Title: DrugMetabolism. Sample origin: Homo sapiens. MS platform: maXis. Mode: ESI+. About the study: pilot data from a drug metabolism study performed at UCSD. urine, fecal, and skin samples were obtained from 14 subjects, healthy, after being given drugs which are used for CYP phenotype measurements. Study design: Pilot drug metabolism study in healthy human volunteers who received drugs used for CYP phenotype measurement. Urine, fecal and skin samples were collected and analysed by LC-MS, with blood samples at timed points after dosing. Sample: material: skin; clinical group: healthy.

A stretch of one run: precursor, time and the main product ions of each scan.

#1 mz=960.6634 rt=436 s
mz <- c(99.0728, 117.0880, 175.1308, 186.1172, 360.2458, 563.3813, 737.4977, 795.5394, 911.6134, 957.1772, 957.6869, 958.1833, 958.6923, 960.6620)
abundance <- c(5, 4, 4, 3, 3, 5, 3, 3, 4, 5, 4, 10, 8, 100)

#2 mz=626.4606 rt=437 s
mz <- c(99.0736, 108.0807, 115.0706, 117.0866, 137.1027, 157.1194, 166.1243, 175.1289, 233.1741, 291.2163, 541.0030, 622.0265, 623.0323, 624.0316)
abundance <- c(3, 10, 5, 17, 9, 5, 6, 15, 7, 3, 4, 5, 100, 23)

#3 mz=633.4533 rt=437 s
mz <- c(99.0761, 108.0807, 115.0694, 117.0839, 137.1024, 157.1162, 166.1253, 175.1318, 204.1499, 233.1776, 291.2148, 389.2452, 447.2926, 505.3371)
abundance <- c(38, 100, 36, 85, 38, 40, 91, 37, 31, 69, 30, 31, 55, 27)

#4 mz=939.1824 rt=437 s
mz <- c(87.0385, 101.0910, 108.0814, 115.0698, 117.0868, 137.1013, 157.1173, 159.1327, 166.1253, 175.1298, 195.1465, 233.1732, 262.1940, 291.2160)
abundance <- c(31, 35, 37, 40, 82, 38, 26, 23, 38, 100, 23, 96, 41, 66)

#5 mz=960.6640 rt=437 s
mz <- c(117.0908, 175.1289, 206.1372, 563.3878, 621.4091, 679.4622, 795.5407, 853.5911, 911.6349, 957.1685, 957.6728, 958.1938, 958.6774, 960.6629)
abundance <- c(3, 4, 3, 2, 2, 5, 2, 3, 2, 2, 3, 10, 10, 100)

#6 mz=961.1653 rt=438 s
mz <- c(117.0865, 186.1229, 215.1428, 233.1764, 505.3302, 679.4507, 737.5015, 795.5479, 853.5825, 958.1871, 958.6868, 959.2006, 959.6650, 961.1656)
abundance <- c(2, 3, 2, 2, 3, 2, 2, 2, 2, 11, 8, 7, 23, 100)

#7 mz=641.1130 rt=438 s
mz <- c(99.0752, 117.0872, 157.1012, 175.1265, 186.1239, 193.7690, 247.8255, 325.1975, 409.2670, 409.7665, 438.2858, 447.3004, 496.3315, 637.5353)
abundance <- c(37, 49, 34, 39, 34, 47, 52, 100, 50, 47, 54, 47, 50, 38)

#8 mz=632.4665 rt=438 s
mz <- c(87.0372, 108.0802, 117.0872, 137.1018, 166.1241, 175.1299, 195.1452, 195.8016, 215.1494, 233.1722, 253.8413, 389.2450, 447.2926, 505.3359)
abundance <- c(21, 79, 59, 59, 64, 100, 26, 24, 33, 27, 25, 25, 50, 34)

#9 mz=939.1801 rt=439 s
mz <- c(87.0371, 99.0752, 101.0899, 108.0808, 115.0689, 117.0857, 157.1190, 166.1246, 175.1302, 204.1508, 233.1727, 262.1942, 291.2149, 349.2605)
abundance <- c(24, 30, 40, 31, 42, 82, 34, 24, 100, 39, 98, 62, 53, 24)

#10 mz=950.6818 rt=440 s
mz <- c(99.0741, 117.0870, 175.1290, 215.1436, 233.1737, 244.1637, 273.1857, 302.2073, 505.3392, 563.3783, 621.4183, 679.4616, 737.5040, 795.5456)
abundance <- c(58, 75, 79, 55, 55, 100, 63, 64, 87, 53, 76, 82, 76, 58)

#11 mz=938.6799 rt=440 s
mz <- c(99.0745, 101.0909, 108.0805, 115.0700, 117.0861, 157.1197, 175.1297, 204.1517, 233.1723, 262.1949, 291.2148, 291.7171, 320.2397, 349.2576)
abundance <- c(31, 33, 27, 35, 92, 36, 95, 46, 100, 57, 77, 28, 24, 27)

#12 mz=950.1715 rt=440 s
mz <- c(117.0863, 175.1291, 215.1435, 244.1637, 273.1866, 302.2073, 447.2934, 505.3361, 563.3782, 621.4164, 679.4625, 737.5040, 795.5431, 853.5833)
abundance <- c(99, 82, 70, 78, 93, 80, 70, 91, 72, 87, 87, 69, 100, 77)

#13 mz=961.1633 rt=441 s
mz <- c(447.2924, 505.3296, 563.3813, 621.4153, 679.4608, 737.4991, 795.5315, 853.5824, 854.5869, 911.6196, 958.1860, 958.6878, 959.1917, 961.1669)
abundance <- c(2, 2, 1, 2, 2, 2, 1, 2, 1, 2, 5, 8, 3, 100)

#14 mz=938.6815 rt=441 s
mz <- c(99.0742, 101.0900, 108.0811, 115.0702, 117.0861, 137.1020, 157.1176, 175.1298, 195.1447, 204.1528, 233.1718, 262.1935, 291.2151, 349.2577)
abundance <- c(29, 26, 35, 36, 66, 30, 33, 100, 23, 33, 81, 50, 87, 28)

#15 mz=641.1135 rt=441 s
mz <- c(117.0861, 186.1218, 244.1628, 247.8276, 248.1601, 267.1746, 351.2275, 389.2533, 409.2693, 438.2805, 447.2921, 467.3092, 496.3233, 505.3404)
abundance <- c(79, 63, 49, 100, 59, 52, 40, 59, 53, 44, 61, 40, 39, 43)

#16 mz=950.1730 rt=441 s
mz <- c(117.0859, 175.1286, 244.1656, 273.1846, 302.2058, 331.2293, 447.2957, 505.3383, 563.3781, 621.4216, 679.4573, 737.5027, 795.5454, 911.6241)
abundance <- c(73, 71, 84, 93, 73, 61, 93, 95, 82, 78, 96, 100, 84, 68)

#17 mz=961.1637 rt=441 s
mz <- c(157.1172, 175.1309, 389.2496, 505.3286, 563.3741, 621.4190, 679.4597, 737.5021, 795.5353, 853.5840, 958.1883, 958.6895, 959.1896, 961.1671)
abundance <- c(1, 1, 2, 2, 2, 2, 2, 2, 1, 1, 5, 5, 5, 100)

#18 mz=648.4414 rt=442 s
mz <- c(99.0751, 117.0849, 137.1010, 166.1258, 175.1295, 195.1465, 204.1566, 233.1755, 291.2167, 337.0618, 337.1042, 338.1082, 621.4196, 648.4400)
abundance <- c(4, 12, 3, 6, 14, 6, 4, 4, 4, 4, 100, 12, 5, 63)

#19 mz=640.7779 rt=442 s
mz <- c(99.0747, 117.0874, 175.1302, 186.1222, 244.1655, 247.8278, 248.1644, 267.1755, 286.8581, 337.1046, 380.2460, 409.2668, 447.2894, 496.3330)
abundance <- c(38, 36, 37, 34, 31, 100, 47, 47, 44, 38, 58, 43, 40, 37)

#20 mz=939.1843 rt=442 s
mz <- c(87.0390, 99.0739, 101.0897, 108.0805, 115.0694, 117.0859, 157.1188, 166.1251, 175.1305, 204.1511, 233.1720, 262.1939, 291.2156, 349.2565)
abundance <- c(24, 30, 36, 42, 37, 88, 33, 26, 90, 39, 100, 55, 50, 37)

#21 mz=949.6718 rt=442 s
mz <- c(117.0856, 175.1300, 244.1649, 273.1854, 302.2067, 331.2289, 389.2524, 505.3368, 621.4199, 679.4595, 737.5027, 795.5427, 853.5817, 911.6262)
abundance <- c(100, 68, 63, 64, 72, 54, 53, 59, 83, 70, 88, 63, 55, 62)

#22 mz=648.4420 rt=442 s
mz <- c(99.0760, 108.0804, 117.0851, 137.1025, 174.0708, 175.1305, 194.1060, 233.1719, 262.1910, 291.2104, 337.1030, 338.1061, 621.4136, 648.4391)
abundance <- c(10, 8, 19, 4, 6, 7, 4, 10, 4, 4, 100, 16, 7, 95)

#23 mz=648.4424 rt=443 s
mz <- c(87.0393, 99.0740, 108.0802, 117.0852, 137.1008, 166.1247, 175.1301, 193.7694, 195.1451, 233.1721, 247.8273, 337.1039, 338.1075, 648.4396)
abundance <- c(4, 5, 8, 14, 5, 7, 10, 3, 6, 11, 4, 65, 9, 100)

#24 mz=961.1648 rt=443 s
mz <- c(117.0850, 445.2775, 447.2896, 505.3311, 563.3718, 621.4170, 680.4573, 738.4987, 795.5460, 853.5871, 958.1848, 958.6960, 959.1891, 961.1666)
abundance <- c(1, 1, 1, 2, 1, 1, 1, 1, 1, 1, 7, 6, 3, 100)

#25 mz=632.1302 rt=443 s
mz <- c(81.0244, 87.0383, 99.0741, 108.0805, 117.0856, 137.1021, 157.1178, 166.1223, 175.1304, 186.1211, 195.8027, 215.1463, 233.1720, 447.2927)
abundance <- c(34, 33, 44, 100, 75, 45, 33, 34, 76, 44, 43, 41, 47, 33)

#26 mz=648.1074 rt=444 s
mz <- c(108.0809, 115.0700, 117.0856, 137.1023, 157.1184, 175.1292, 193.7706, 204.1486, 233.1724, 247.8271, 306.2072, 337.1040, 338.1042, 648.1071)
abundance <- c(5, 4, 10, 4, 3, 9, 2, 2, 6, 2, 2, 60, 9, 100)

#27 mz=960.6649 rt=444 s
mz <- c(99.0721, 302.7171, 389.2491, 505.3400, 563.3716, 679.4642, 680.4717, 737.5052, 795.5488, 911.6177, 958.1856, 958.6200, 958.6871, 960.6651)
abundance <- c(1, 1, 1, 1, 1, 1, 1, 1, 1, 1, 5, 1, 5, 100)

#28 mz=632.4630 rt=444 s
mz <- c(87.0382, 99.0745, 108.0811, 117.0860, 137.1022, 166.1250, 175.1314, 195.8022, 215.1464, 233.1733, 244.1633, 389.2530, 447.2902, 505.3332)
abundance <- c(34, 37, 100, 79, 57, 64, 48, 32, 50, 36, 28, 31, 29, 29)

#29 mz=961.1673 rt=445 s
mz <- c(337.1036, 447.3068, 563.3793, 621.4149, 679.4564, 737.4927, 738.5036, 795.5430, 853.5815, 911.6168, 958.1911, 958.6956, 959.1918, 961.1655)
abundance <- c(1, 1, 1, 1, 1, 1, 1, 1, 1, 1, 3, 3, 2, 100)

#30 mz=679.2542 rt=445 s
mz <- c(337.1037, 338.1081, 365.1365, 366.1388)
abundance <- c(52, 10, 100, 20)
